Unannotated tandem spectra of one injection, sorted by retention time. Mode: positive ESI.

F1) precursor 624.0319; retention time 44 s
331.954: 3 | 349.963: 2 | 393.968: 6 | 413.975: 3 | 415.972: 4 | 455.986: 3 | 475.992: 4 | 477.987: 6 | 540.005: 14 | 541.009: 3 | 558.014: 6 | 622.030: 100 | 624.034: 3

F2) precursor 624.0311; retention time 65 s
331.952: 3 | 393.967: 5 | 415.972: 2 | 455.987: 4 | 475.992: 3 | 477.989: 6 | 540.002: 18 | 541.005: 3 | 558.016: 5 | 622.029: 100 | 624.040: 3

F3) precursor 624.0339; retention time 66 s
329.957: 2 | 331.952: 2 | 351.962: 2 | 393.970: 6 | 413.972: 4 | 415.971: 5 | 455.983: 4 | 475.993: 3 | 477.988: 7 | 540.004: 16 | 558.014: 6 | 622.029: 100 | 624.035: 3

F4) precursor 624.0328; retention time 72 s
289.942: 2 | 393.969: 4 | 413.976: 3 | 415.968: 4 | 455.982: 4 | 457.981: 3 | 475.991: 6 | 477.990: 9 | 540.004: 16 | 558.014: 6 | 622.029: 100 | 624.038: 4

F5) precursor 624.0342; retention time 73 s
125.992: 2 | 291.936: 2 | 329.955: 2 | 331.951: 3 | 351.956: 2 | 393.967: 4 | 413.977: 4 | 415.969: 5 | 455.986: 4 | 475.988: 6 | 477.990: 8 | 540.004: 13 | 541.010: 3 | 558.016: 6 | 622.029: 100 | 624.032: 5

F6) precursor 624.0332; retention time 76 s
289.941: 3 | 331.953: 3 | 393.967: 5 | 411.976: 3 | 413.972: 3 | 415.971: 3 | 455.986: 4 | 475.991: 4 | 477.986: 9 | 540.003: 18 | 541.005: 3 | 558.016: 5 | 622.028: 100 | 624.032: 4

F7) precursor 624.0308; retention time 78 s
331.950: 2 | 393.969: 4 | 413.974: 2 | 415.969: 2 | 455.984: 5 | 475.990: 4 | 477.988: 8 | 478.988: 2 | 540.003: 15 | 541.009: 2 | 558.015: 5 | 622.028: 100 | 624.036: 3

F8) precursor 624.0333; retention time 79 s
331.950: 3 | 351.957: 3 | 393.969: 5 | 413.976: 3 | 415.968: 3 | 455.985: 4 | 475.990: 4 | 477.990: 7 | 540.005: 16 | 541.013: 3 | 558.013: 4 | 622.030: 100 | 624.033: 3

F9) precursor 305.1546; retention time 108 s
146.060: 13 | 305.155: 100

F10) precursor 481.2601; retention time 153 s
119.049: 8 | 151.074: 5 | 161.060: 9 | 162.061: 5 | 175.073: 11 | 179.071: 14 | 187.069: 7 | 193.032: 5 | 205.085: 5 | 251.106: 6 | 279.102: 6 | 299.124: 5 | 311.123: 7 | 363.084: 6 | 481.261: 100

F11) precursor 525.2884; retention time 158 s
124.038: 4 | 177.014: 5 | 219.104: 4 | 268.081: 6 | 297.073: 18 | 298.075: 5 | 525.287: 100

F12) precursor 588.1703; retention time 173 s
121.062: 6 | 147.042: 6 | 177.017: 23 | 205.014: 10 | 297.073: 90 | 298.076: 22 | 299.082: 5 | 307.041: 7 | 335.038: 20 | 353.049: 16 | 427.103: 6 | 455.092: 11 | 473.105: 100 | 474.109: 34 | 475.111: 9

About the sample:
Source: Capsicum annuum
MS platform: maXis
Method: maXis QTOF, C18, positive mode
Material: fruit
Study: 3D Nightshade MaXis
Repository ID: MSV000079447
